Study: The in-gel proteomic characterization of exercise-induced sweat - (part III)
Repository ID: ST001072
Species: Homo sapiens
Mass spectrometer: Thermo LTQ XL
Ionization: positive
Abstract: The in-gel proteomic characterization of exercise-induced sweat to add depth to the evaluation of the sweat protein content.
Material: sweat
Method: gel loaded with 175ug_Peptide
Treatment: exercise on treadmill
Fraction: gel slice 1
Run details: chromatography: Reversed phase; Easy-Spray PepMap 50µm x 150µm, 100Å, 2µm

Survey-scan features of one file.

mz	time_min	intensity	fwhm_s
361.026	19.52	3.2e3	54
364.163	19.52	3.1e3	31
440.870	19.52	2.6e3	53
400.985	19.78	5.0e3	98
429.090	19.86	5.5e3	113
391.235	19.91	1.6e4	310
605.228	19.91	4.5e3	213
590.225	19.91	4.2e3	160
704.383	19.91	3.5e3	58
515.347	19.91	2.8e3	36
1057.378	19.97	1.6e4	33
538.212	19.97	9.8e3	28
1450.533	19.97	6.2e3	42
993.380	19.97	6.1e3	45
962.465	19.97	3.3e3	44
871.313	20.07	5.7e3	42
724.277	20.17	1.0e4	31
736.761	20.17	4.1e3	47
1521.930	20.23	3.1e3	37
520.286	20.26	5.2e3	170
392.239	20.26	4.5e3	25
350.136	20.26	4.2e3	77
546.199	20.33	4.5e3	18
513.315	20.38	4.8e3	37
478.265	20.38	3.7e3	117
641.290	20.41	7.4e3	146
376.151	20.41	2.9e3	45
682.928	20.41	2.2e3	18
673.289	20.43	2.8e3	39
366.932	20.43	2.1e3	31
640.196	20.46	3.9e3	110
499.263	20.46	3.8e3	32
413.217	20.55	6.4e3	17
570.254	20.67	4.3e3	200
385.221	20.67	4.2e3	101
667.271	20.75	5.3e3	53
823.328	20.75	4.1e3	55
580.254	20.75	3.6e3	104
515.346	20.75	3.0e3	40
357.068	20.75	2.6e3	92
773.904	20.85	1.4e4	32
371.230	20.85	8.8e3	134
784.896	20.85	7.5e3	27
627.210	20.85	4.9e3	179
876.516	21.01	6.4e3	143
811.854	21.01	4.2e3	113
370.883	21.01	3.9e3	67
368.194	21.01	3.4e3	123
537.301	21.06	4.4e3	242
376.900	21.06	3.3e3	40
774.405	21.15	6.8e3	67
677.266	21.15	2.8e3	70
802.374	21.20	3.0e3	41
795.886	21.22	6.6e3	21
519.302	21.22	3.7e3	70
511.172	21.22	2.6e3	63
553.278	21.28	1.8e4	306
785.884	21.28	4.8e3	40
568.243	21.28	4.2e3	74
428.226	21.28	3.3e3	21
350.877	21.28	2.8e3	119
392.238	21.35	3.5e3	176
793.379	21.35	2.5e3	49
581.277	21.41	3.8e3	71
507.192	21.56	7.7e3	126
516.315	21.56	4.9e3	125
571.250	21.56	4.3e3	34
392.107	21.56	3.6e3	112
418.176	21.56	3.0e3	72
868.895	21.56	2.9e3	34
934.362	21.71	1.5e4	45
388.231	21.71	1.5e4	67
1037.402	21.71	1.2e4	83
918.390	21.71	1.1e4	64
537.202	21.71	8.8e3	145
591.336	21.71	5.0e3	46
660.298	21.71	4.7e3	92
477.180	21.71	3.3e3	43
355.162	21.71	2.0e3	58
986.498	21.86	1.4e4	46
1087.506	21.86	5.0e3	55
708.271	21.86	4.9e3	92
559.237	21.86	4.6e3	83
450.112	21.86	4.5e3	54
792.878	22.02	4.2e3	125
825.864	22.02	3.3e3	53
518.223	22.17	6.3e3	117
1098.502	22.32	3.2e3	73
628.415	22.47	6.4e3	138
356.071	22.47	4.7e3	512
879.427	22.62	1.7e4	174
584.252	22.62	1.6e4	37
489.278	22.62	1.2e4	110
445.169	22.62	9.4e3	156
359.103	22.62	9.3e3	64
814.368	22.62	9.0e3	128
747.353	22.62	8.7e3	147
522.297	22.62	8.0e3	201
699.206	22.62	5.9e3	64
426.199	22.62	5.6e3	55
767.755	22.62	5.1e3	64
410.131	22.62	4.8e3	156
1170.509	22.62	4.6e3	37
354.142	22.62	4.0e3	101
487.161	22.62	3.2e3	138
1067.549	22.78	1.7e4	101
932.481	22.78	1.2e4	64
691.337	22.78	6.5e3	238
621.304	22.78	6.2e3	92
748.783	22.78	5.7e3	55
399.188	22.78	4.4e3	55
513.315	22.78	4.4e3	101
355.126	22.78	3.9e3	74
734.807	22.93	7.0e3	64
704.384	22.93	6.8e3	165
721.364	23.09	5.3e3	265
1127.457	23.09	5.0e3	64
416.262	23.09	4.7e3	64
444.210	23.09	4.2e3	110
358.162	23.09	3.3e3	82
833.438	23.24	5.0e3	82
963.488	23.24	4.7e3	64
429.235	23.39	1.5e4	110
796.398	23.39	1.1e4	83
376.195	23.39	8.5e3	101
689.374	23.39	7.9e3	193
827.420	23.39	7.6e3	101
361.246	23.39	6.2e3	128
705.370	23.39	5.5e3	174
699.380	23.39	5.3e3	64
842.385	23.39	5.2e3	119
1220.439	23.39	4.7e3	101
865.375	23.39	4.4e3	36
713.288	23.39	3.8e3	73
1084.431	23.39	3.8e3	147
689.222	23.39	3.6e3	73
450.112	23.39	3.4e3	45
1160.479	23.39	2.8e3	92
529.281	23.54	1.2e4	55
826.360	23.54	1.2e4	92
695.361	23.54	1.1e4	219
845.449	23.54	6.9e3	92
357.251	23.54	6.7e3	55
1098.479	23.54	5.6e3	82
373.119	23.54	5.5e3	184
1140.513	23.54	5.4e3	74
809.442	23.54	4.9e3	92
832.370	23.54	4.0e3	101
787.796	23.54	4.0e3	82
562.295	23.54	3.5e3	92
459.037	23.54	3.5e3	45
1076.488	23.54	3.4e3	55
433.173	23.69	9.3e3	128
1205.450	23.69	7.5e3	164
574.212	23.69	5.8e3	110
1195.495	23.69	5.5e3	101
1152.517	23.69	5.3e3	64
1519.546	23.69	4.7e3	55
1108.550	23.69	3.8e3	83
462.257	23.69	3.7e3	129
409.191	23.69	3.5e3	65
1450.532	23.84	1.3e4	110
376.151	23.84	1.1e4	191
675.386	23.84	9.2e3	173
1393.553	23.84	6.8e3	129
645.358	23.84	6.4e3	156
1373.574	23.84	6.2e3	110
560.305	23.84	4.7e3	164
578.323	23.84	4.1e3	73
431.214	23.84	3.8e3	92
807.312	23.84	3.7e3	64
1057.377	24.00	1.2e4	146
541.245	24.00	8.6e3	110
807.348	24.00	8.4e3	101
1065.524	24.00	8.1e3	175
393.189	24.00	6.1e3	92
476.210	24.00	5.6e3	37
755.293	24.00	5.2e3	92
371.205	24.00	4.7e3	73
421.060	24.00	4.3e3	74
736.758	24.00	4.1e3	128
998.471	24.00	3.9e3	137
364.163	24.15	9.2e3	164
993.380	24.15	8.3e3	101
1535.577	24.15	7.3e3	74
542.319	24.15	6.0e3	82
381.214	24.15	5.6e3	228
388.256	24.15	3.2e3	147
1128.629	24.31	1.1e4	56
599.377	24.31	7.3e3	256
1055.398	24.31	6.6e3	46
376.083	24.31	4.7e3	101
769.793	24.31	4.6e3	65
672.304	24.46	6.5e3	265
889.392	24.46	6.3e3	156
1058.382	24.46	6.2e3	74
871.313	24.46	5.9e3	201
717.216	24.46	5.3e3	74
680.273	24.46	5.3e3	147
446.117	24.62	1.3e4	83
1105.446	24.62	8.4e3	55
389.240	24.62	7.6e3	165
853.477	24.62	6.9e3	91
524.193	24.62	6.0e3	83
1022.439	24.77	7.4e3	200
725.769	24.77	5.7e3	101
720.379	24.77	5.6e3	155
660.406	24.92	1.3e4	54
820.436	24.92	1.1e4	73
955.503	24.92	9.8e3	72
361.155	24.92	9.0e3	63
1181.515	24.92	8.1e3	54
849.892	24.92	6.6e3	54
598.295	25.07	1.3e4	63
366.178	25.07	1.3e4	63
798.324	25.07	1.1e4	81
626.290	25.07	9.4e3	72
906.401	25.07	7.2e3	100
469.252	25.07	6.7e3	72
712.316	25.22	8.6e3	183
710.397	25.22	6.7e3	63
819.386	25.22	6.7e3	183
355.174	25.22	6.1e3	63
733.294	25.22	6.0e3	283
415.166	25.22	5.8e3	119
1205.607	25.22	5.7e3	72
663.420	25.22	5.6e3	91
429.090	25.22	5.3e3	382
432.750	25.37	1.5e4	27
973.427	25.37	1.2e4	63
515.283	25.37	1.0e4	90
824.414	25.37	8.7e3	90
371.230	25.37	8.3e3	91
582.287	25.37	7.7e3	110
353.219	25.37	7.3e3	91
854.473	25.37	7.2e3	63
400.986	25.37	7.2e3	246
999.453	25.37	6.8e3	118
373.136	25.37	6.6e3	100
1069.548	25.37	6.3e3	54
834.497	25.37	5.9e3	72
746.388	25.37	4.8e3	54
416.263	25.37	4.6e3	128
745.447	25.37	4.3e3	63
489.181	25.37	3.9e3	109
723.332	25.52	1.6e4	54
1045.459	25.52	1.2e4	82
625.786	25.52	1.0e4	54
705.325	25.52	9.3e3	301
725.432	25.52	7.9e3	63
1303.511	25.52	7.0e3	54
636.778	25.52	6.9e3	45
1462.624	25.52	6.6e3	63
798.826	25.52	5.6e3	81
1301.503	25.52	5.5e3	36
654.764	25.52	5.3e3	54
515.247	25.82	1.1e4	36
537.268	25.82	8.5e3	45
632.781	25.82	8.0e3	54
727.276	25.82	5.6e3	72
411.236	25.82	5.1e3	73
624.799	25.97	9.2e3	82
359.144	25.97	9.1e3	317
414.236	25.97	8.2e3	64
429.246	25.97	7.7e3	27
683.297	25.97	4.9e3	64
400.195	25.97	3.8e3	81
870.542	26.13	1.8e4	46
713.307	26.13	8.5e3	98
595.244	26.13	7.7e3	256
543.326	26.28	6.3e3	183
519.192	26.28	3.6e3	117
360.029	26.28	3.4e3	126
572.280	26.43	1.7e4	45
501.242	26.43	1.6e4	45
368.157	26.43	1.5e4	135
395.205	26.43	1.2e4	55
413.180	26.43	7.1e3	109
446.262	26.43	5.9e3	80
843.346	26.43	5.9e3	89
873.357	26.43	4.6e3	153
399.152	26.43	4.5e3	55
804.296	26.58	1.8e4	36
465.206	26.58	1.5e4	263
625.255	26.58	1.3e4	98
595.039	26.58	8.3e3	36
413.168	26.58	4.0e3	225
784.421	26.58	3.5e3	46
906.379	26.89	5.9e3	90
902.523	27.04	8.3e3	62
570.326	27.04	7.6e3	35
355.235	27.04	7.0e3	90
785.304	27.04	6.8e3	153
358.173	27.04	6.8e3	90
607.244	27.04	6.1e3	181
877.865	27.31	1.1e4	98
529.299	27.31	5.9e3	262
559.236	27.31	4.1e3	80
1145.472	27.46	1.8e4	37
366.178	27.46	1.8e4	44
874.075	27.46	1.7e4	27
838.371	27.46	1.6e4	62
510.268	27.46	1.5e4	80
626.290	27.46	1.4e4	62
1258.556	27.46	1.3e4	37
737.323	27.46	1.3e4	55
482.273	27.46	1.3e4	72
998.402	27.46	1.2e4	46
874.410	27.46	1.2e4	46
1205.606	27.46	1.2e4	71
1026.397	27.46	1.1e4	37
1173.466	27.46	9.8e3	46
359.157	27.46	8.8e3	161
905.395	27.46	8.3e3	108
609.264	27.46	8.3e3	72
496.216	27.46	7.9e3	53
758.327	27.46	7.5e3	62
395.241	27.46	6.5e3	117
661.275	27.46	6.5e3	99
480.221	27.46	6.4e3	117
786.321	27.46	5.9e3	64
386.260	27.46	5.7e3	46
383.168	27.46	4.7e3	81
492.221	27.46	3.7e3	46
518.262	27.61	1.4e4	37
598.295	27.61	1.4e4	72
709.328	27.61	1.1e4	37
364.163	27.61	1.1e4	53
512.198	27.61	8.6e3	91
710.396	27.61	8.2e3	98
437.179	27.61	8.2e3	62
623.280	27.61	7.9e3	73
381.189	27.61	6.6e3	80
610.259	27.61	6.1e3	73
465.246	27.61	5.4e3	108
386.205	27.61	4.5e3	53
1037.529	27.77	1.7e4	55
394.162	27.77	1.6e4	55
350.147	27.77	1.4e4	55
605.353	27.77	1.0e4	73
1436.544	27.77	9.5e3	37
801.343	27.77	8.1e3	55
761.380	27.77	7.8e3	46
600.336	27.77	7.6e3	171
1223.995	27.77	7.2e3	37
710.371	27.77	6.9e3	55
470.237	27.77	6.8e3	28
1071.458	27.77	6.7e3	62
1227.969	27.77	5.1e3	37
1229.471	27.77	5.1e3	55
367.144	27.77	5.0e3	71
1051.520	27.77	4.3e3	37
965.988	27.77	3.8e3	99
404.226	27.93	1.8e4	46
1016.541	27.93	1.7e4	28
517.310	27.93	1.7e4	46
758.454	27.93	1.6e4	28
355.162	27.93	4.3e3	143
867.369	27.93	4.3e3	71
827.432	28.08	1.4e4	36
1124.474	28.08	1.3e4	73
1141.522	28.08	6.6e3	72
1221.488	28.08	5.2e3	37
415.037	28.08	4.9e3	457
1046.425	28.08	4.1e3	64
1137.470	28.23	1.0e4	46
430.230	28.23	9.7e3	208
406.198	28.38	1.7e4	27
982.418	28.38	1.3e4	45
941.475	28.38	1.1e4	63
489.287	28.38	1.1e4	36
422.157	28.38	9.8e3	81
763.404	28.38	7.6e3	54
955.455	28.38	6.2e3	81
446.318	28.38	3.8e3	54
951.483	28.53	9.5e3	45
988.429	28.53	8.4e3	45
901.857	28.53	7.0e3	136
369.142	28.53	4.9e3	108
577.234	28.53	4.7e3	189
801.362	28.68	5.6e3	54
747.404	28.68	4.6e3	98
695.297	28.83	5.0e3	72
391.162	29.13	8.9e3	36
437.168	29.13	8.0e3	90
538.214	29.13	7.0e3	54
715.418	29.13	6.9e3	45
398.204	29.27	1.5e4	36
395.193	29.27	1.4e4	64
377.183	29.27	1.3e4	54
443.251	29.27	1.2e4	27
428.251	29.27	7.2e3	64
468.246	29.27	6.9e3	54
369.178	29.27	6.6e3	308
788.427	29.27	6.5e3	45
1521.888	29.27	5.7e3	72
941.512	29.43	9.8e3	46
858.425	29.43	7.4e3	37
380.194	29.43	6.1e3	73
414.235	30.04	1.7e4	46
